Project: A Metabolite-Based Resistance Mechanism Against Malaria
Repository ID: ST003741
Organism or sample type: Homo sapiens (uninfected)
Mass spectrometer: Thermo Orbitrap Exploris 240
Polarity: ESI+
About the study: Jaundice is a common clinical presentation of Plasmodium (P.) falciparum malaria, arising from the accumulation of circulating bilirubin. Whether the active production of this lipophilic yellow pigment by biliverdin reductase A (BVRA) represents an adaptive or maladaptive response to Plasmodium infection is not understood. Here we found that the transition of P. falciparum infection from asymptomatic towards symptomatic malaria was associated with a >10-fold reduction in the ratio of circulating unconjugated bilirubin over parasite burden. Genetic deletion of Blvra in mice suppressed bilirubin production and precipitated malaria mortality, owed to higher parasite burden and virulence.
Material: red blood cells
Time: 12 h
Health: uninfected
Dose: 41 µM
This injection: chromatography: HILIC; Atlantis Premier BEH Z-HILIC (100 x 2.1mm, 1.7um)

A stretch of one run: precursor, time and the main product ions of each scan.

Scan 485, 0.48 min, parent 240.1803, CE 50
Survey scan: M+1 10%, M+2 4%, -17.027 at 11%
59.4845; 100%
63.0529; 99%
111.5080; 99%
107.4930; 95%

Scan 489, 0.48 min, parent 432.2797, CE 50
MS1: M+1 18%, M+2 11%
429.3575; 100%
94.6887; 99%
174.7256; 90%
349.1556; 85%

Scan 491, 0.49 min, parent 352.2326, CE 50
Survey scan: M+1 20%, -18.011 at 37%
207.0848; 100%
136.1464; 83%
70.2280; 78%
95.4050; 72%
76.1237; 71%
54.1646; 67%
175.6859; 62%

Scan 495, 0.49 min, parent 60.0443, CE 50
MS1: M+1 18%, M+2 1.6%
60.0443; 100%
43.0178; 34%
42.0338; 1%

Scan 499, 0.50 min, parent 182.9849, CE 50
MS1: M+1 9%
113.9639; 100%
73.0883; 34%
101.2522; 32%
57.0688; 31%
140.7565; 31%
42.7415; 30%
58.8770; 30%
43.1236; 28%
86.5199; 28%
43.3753; 27%

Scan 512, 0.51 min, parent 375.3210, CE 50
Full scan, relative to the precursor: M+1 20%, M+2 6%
246.1898; 100%
197.7523; 94%
51.6303; 92%

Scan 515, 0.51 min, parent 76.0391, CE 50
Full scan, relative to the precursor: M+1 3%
76.0390; 100%
52.9528; 41%

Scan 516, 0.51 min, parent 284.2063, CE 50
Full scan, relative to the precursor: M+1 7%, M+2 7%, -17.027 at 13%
214.3821; 100%
82.5752; 93%
59.0273; 91%
105.7002; 91%
259.4380; 90%
82.5816; 88%
56.3731; 85%
132.8811; 85%
110.6162; 80%

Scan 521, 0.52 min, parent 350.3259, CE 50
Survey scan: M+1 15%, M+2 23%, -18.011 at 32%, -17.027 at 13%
88.7131; 100%
155.9022; 94%
190.2608; 88%

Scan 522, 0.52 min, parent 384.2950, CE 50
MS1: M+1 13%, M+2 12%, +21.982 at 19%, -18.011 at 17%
280.4778; 100%
177.5676; 91%
51.3531; 89%

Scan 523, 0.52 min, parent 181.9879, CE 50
96.7734; 100%
94.8366; 87%
93.4335; 84%
50.3571; 82%
80.0128; 81%
95.1970; 76%

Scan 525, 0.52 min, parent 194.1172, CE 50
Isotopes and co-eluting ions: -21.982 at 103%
135.0441; 100%
194.1179; 60%
58.0652; 27%
107.0495; 20%
46.9480; 14%

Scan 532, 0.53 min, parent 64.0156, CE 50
43.7048; 100%
46.5548; 84%

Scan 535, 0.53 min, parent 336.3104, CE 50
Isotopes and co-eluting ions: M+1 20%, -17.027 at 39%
57.4671; 100%
75.6768; 100%
92.6121; 94%

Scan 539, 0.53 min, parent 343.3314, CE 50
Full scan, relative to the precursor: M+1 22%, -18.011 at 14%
69.1847; 100%
272.0792; 100%

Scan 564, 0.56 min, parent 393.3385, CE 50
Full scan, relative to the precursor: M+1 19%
322.2534; 100%
251.1652; 16%
70.9795; 11%
142.3861; 11%
113.7914; 11%

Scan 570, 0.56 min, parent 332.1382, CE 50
91.0541; 100%
58.0651; 41%
240.2684; 26%

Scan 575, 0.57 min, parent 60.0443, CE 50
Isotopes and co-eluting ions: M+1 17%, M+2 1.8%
60.0443; 100%
43.0178; 33%
42.0338; 1%

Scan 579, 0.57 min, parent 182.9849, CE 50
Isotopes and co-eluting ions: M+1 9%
113.9638; 100%
60.7679; 50%
94.6659; 49%
47.8290; 47%
81.1754; 41%

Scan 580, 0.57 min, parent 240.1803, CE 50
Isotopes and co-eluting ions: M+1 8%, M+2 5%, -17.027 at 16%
99.4557; 100%
165.7162; 84%
226.0570; 81%
94.6384; 77%
60.1628; 76%
235.1226; 75%
81.3812; 75%

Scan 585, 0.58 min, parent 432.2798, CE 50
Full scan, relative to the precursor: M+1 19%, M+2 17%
78.5824; 100%
95.7682; 97%
61.8652; 89%
55.5624; 87%
297.4137; 84%
114.4995; 78%

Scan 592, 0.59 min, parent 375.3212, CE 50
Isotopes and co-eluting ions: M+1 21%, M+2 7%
118.4935; 100%
57.3002; 89%

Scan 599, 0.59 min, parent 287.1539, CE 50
180.0810; 100%
177.0668; 77%
97.0050; 36%
181.0891; 24%
81.0701; 16%
93.8947; 15%
111.0215; 15%
67.0778; 14%
113.1271; 14%
114.8491; 12%

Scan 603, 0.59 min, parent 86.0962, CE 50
86.0965; 100%
73.6270; 36%

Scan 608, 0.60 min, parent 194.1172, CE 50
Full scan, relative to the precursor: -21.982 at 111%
135.0441; 100%
194.1178; 49%
107.0492; 30%
58.0652; 25%

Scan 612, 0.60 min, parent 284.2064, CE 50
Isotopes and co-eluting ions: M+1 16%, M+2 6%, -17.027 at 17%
89.7927; 100%
163.6388; 94%
248.6992; 82%

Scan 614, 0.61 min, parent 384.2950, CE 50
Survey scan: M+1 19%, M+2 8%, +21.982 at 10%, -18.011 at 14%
59.0492; 100%
201.7495; 47%
146.9984; 43%

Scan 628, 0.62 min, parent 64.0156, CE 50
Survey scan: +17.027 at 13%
42.9184; 100%
47.1738; 91%
43.7390; 83%

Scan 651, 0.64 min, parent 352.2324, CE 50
138.5957; 100%
109.2025; 95%
51.8126; 91%
80.5279; 87%
57.1227; 87%
81.8361; 79%
61.0300; 74%

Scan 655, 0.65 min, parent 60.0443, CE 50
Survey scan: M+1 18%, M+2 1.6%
60.0443; 100%
43.0178; 34%
42.0338; 1%

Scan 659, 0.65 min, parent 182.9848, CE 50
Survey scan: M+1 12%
113.9638; 100%
51.4985; 67%
130.1907; 62%
157.3301; 62%
43.4248; 60%
88.3858; 59%
88.8263; 54%
65.6432; 52%

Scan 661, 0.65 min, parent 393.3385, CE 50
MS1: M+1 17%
322.2530; 100%
251.1663; 24%
250.1576; 18%
332.8417; 11%

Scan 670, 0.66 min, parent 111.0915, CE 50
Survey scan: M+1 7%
111.0916; 100%
70.0651; 19%

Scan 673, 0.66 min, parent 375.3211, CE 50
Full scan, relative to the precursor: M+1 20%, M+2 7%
60.5952; 100%
51.0590; 98%
147.0923; 92%

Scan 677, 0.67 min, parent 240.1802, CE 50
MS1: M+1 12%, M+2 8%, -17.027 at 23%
94.7495; 100%
96.9819; 82%
192.2441; 81%
211.5618; 80%
63.2528; 75%

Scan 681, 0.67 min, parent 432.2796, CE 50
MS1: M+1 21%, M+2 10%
172.3306; 100%
228.4335; 93%
96.0522; 83%

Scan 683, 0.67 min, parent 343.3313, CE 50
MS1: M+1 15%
130.4308; 100%
131.6339; 94%
92.6343; 91%
64.8788; 90%
156.1711; 86%
56.2241; 85%
153.4176; 85%

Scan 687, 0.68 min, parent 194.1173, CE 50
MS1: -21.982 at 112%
135.0439; 100%
194.1173; 65%
58.0650; 39%
107.0494; 22%
162.1133; 19%

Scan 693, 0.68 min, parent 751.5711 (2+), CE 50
173.1536; 100%
233.1745; 22%
175.1331; 20%
231.1971; 13%
228.4286; 7%
727.3173; 6%
1376.2770; 6%
1170.8606; 6%
282.9231; 6%
1266.9075; 6%
174.1580; 5%
321.6959; 5%
218.0620; 5%

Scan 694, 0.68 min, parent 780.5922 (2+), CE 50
173.1535; 100%
175.1329; 21%
233.1753; 19%
231.1954; 12%
1463.7742; 7%
418.2481; 6%
624.6582; 6%
209.4791; 6%
428.1124; 6%
282.0003; 5%

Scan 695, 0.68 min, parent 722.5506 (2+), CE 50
173.1536; 100%
175.1330; 27%
233.1747; 21%
231.1951; 12%
159.1379; 6%
407.2939; 5%
377.8278; 4%
157.1247; 4%
249.1880; 4%
224.1867; 4%

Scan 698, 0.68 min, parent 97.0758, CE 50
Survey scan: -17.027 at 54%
97.0759; 100%
42.2088; 8%

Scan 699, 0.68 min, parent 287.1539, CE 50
177.0671; 100%
180.0809; 69%
97.0049; 28%
181.0883; 23%
275.8428; 18%
125.1259; 18%
272.9502; 17%
90.0672; 15%
92.0270; 14%

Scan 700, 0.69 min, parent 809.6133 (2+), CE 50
173.1536; 100%
175.1332; 21%
233.1754; 21%
231.1954; 11%
174.1561; 11%
1189.6080; 6%
234.1765; 5%
194.4007; 5%
170.5704; 5%

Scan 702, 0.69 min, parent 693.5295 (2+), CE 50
173.1534; 100%
233.1754; 23%
175.1324; 21%
231.1971; 8%
291.2153; 5%
407.2943; 5%
596.3615; 4%
551.6677; 4%
1265.0112; 4%
347.9457; 4%
174.1588; 4%
372.7473; 4%
184.0984; 4%
226.3954; 3%
264.9040; 3%

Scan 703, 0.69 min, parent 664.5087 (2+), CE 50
173.1535; 100%
496.2706; 22%
175.1328; 22%
233.1743; 19%
552.3334; 12%
328.0809; 10%
495.2685; 10%
231.1953; 10%
327.0776; 10%
383.1395; 8%
384.1449; 7%
440.2056; 7%
439.1994; 6%
974.5329; 6%
243.7353; 5%
195.8156; 5%
253.4468; 4%
1177.9653; 4%
819.6563; 4%
610.8505; 4%

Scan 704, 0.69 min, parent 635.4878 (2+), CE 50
173.1535; 100%
175.1325; 28%
233.1750; 27%
231.1959; 10%
157.1225; 5%
234.1784; 3%
472.0104; 3%
174.1581; 3%
208.1259; 3%
223.9339; 3%

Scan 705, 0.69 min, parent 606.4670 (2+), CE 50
173.1535; 100%
233.1755; 27%
175.1325; 26%
231.1957; 11%
291.2158; 6%
198.9485; 4%
508.3054; 4%
234.7463; 4%
175.5620; 4%
579.4293; 4%
215.4082; 3%

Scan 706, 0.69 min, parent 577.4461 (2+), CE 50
173.1536; 100%
175.1329; 21%
233.1744; 20%
231.1954; 7%
228.4400; 5%
289.2349; 5%
548.2272; 4%
1095.3236; 4%
179.8428; 4%

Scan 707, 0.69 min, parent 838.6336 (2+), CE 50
173.1535; 100%
175.1329; 24%
233.1749; 17%
231.1967; 12%
305.9714; 5%

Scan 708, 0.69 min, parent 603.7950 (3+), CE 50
173.1536; 100%
175.1331; 42%
638.9069; 41%
233.1736; 38%
566.2473; 32%
236.8683; 32%
223.4156; 31%

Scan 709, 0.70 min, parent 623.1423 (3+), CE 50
173.1538; 100%
175.1329; 57%
233.1752; 45%
165.6570; 28%
213.6157; 25%
174.6860; 24%
163.4610; 24%

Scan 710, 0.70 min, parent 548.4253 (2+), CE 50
173.1534; 100%
117.0908; 70%
115.1119; 39%
175.1319; 27%
233.1744; 20%
115.0755; 13%
228.4296; 7%
231.1949; 6%
1094.2111; 5%
701.7565; 5%
539.8856; 5%
804.4828; 5%

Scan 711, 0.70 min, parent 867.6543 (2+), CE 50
173.1540; 100%
233.1742; 27%
175.1325; 16%
275.3244; 9%
319.1625; 9%
1230.6716; 9%
231.1935; 9%
196.9725; 9%
150.4752; 8%

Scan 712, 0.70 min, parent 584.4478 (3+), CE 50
173.1538; 100%
1524.5328; 32%
374.2285; 30%

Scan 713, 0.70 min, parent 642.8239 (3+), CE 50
173.1536; 100%
524.9510; 34%

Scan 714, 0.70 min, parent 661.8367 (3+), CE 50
228.4161; 100%
1578.3103; 92%
1591.4493; 85%
1756.6724; 84%
382.7746; 80%
151.4145; 78%
227.6233; 72%
446.0530; 72%
214.9277; 68%

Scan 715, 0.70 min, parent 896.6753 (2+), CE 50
173.1534; 100%
175.1341; 21%
233.1762; 18%
231.1928; 16%
573.4355; 15%
256.4531; 15%
1543.3271; 14%
1762.4480; 14%
259.0316; 13%
155.8534; 12%
188.4470; 11%

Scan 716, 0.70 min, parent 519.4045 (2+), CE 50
117.0910; 100%
173.1533; 91%
115.1117; 36%
175.1332; 30%
233.1747; 26%
115.0754; 21%
141.4525; 9%
921.1769; 8%
436.1951; 8%
119.4501; 7%
311.7058; 6%

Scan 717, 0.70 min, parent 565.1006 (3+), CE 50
343.0535; 100%
522.3692; 95%
228.7814; 92%
627.4532; 91%

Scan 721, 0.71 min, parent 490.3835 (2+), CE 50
117.0908; 100%
173.1533; 95%
115.1119; 57%
175.1330; 38%
185.1176; 25%
233.1743; 24%
115.0753; 23%
228.4146; 14%
334.2959; 14%
202.3808; 13%
118.5894; 12%
119.5774; 12%
139.1527; 12%

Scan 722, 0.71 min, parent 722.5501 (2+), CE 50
173.1537; 100%
174.1575; 62%
203.1363; 47%
199.1699; 42%
724.4747; 41%
480.4543; 41%
228.4323; 38%
977.7247; 37%

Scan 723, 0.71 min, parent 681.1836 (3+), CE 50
177.1113; 100%
634.8960; 75%
228.4244; 71%
365.2831; 69%
900.5963; 58%
188.8926; 52%
762.7186; 51%
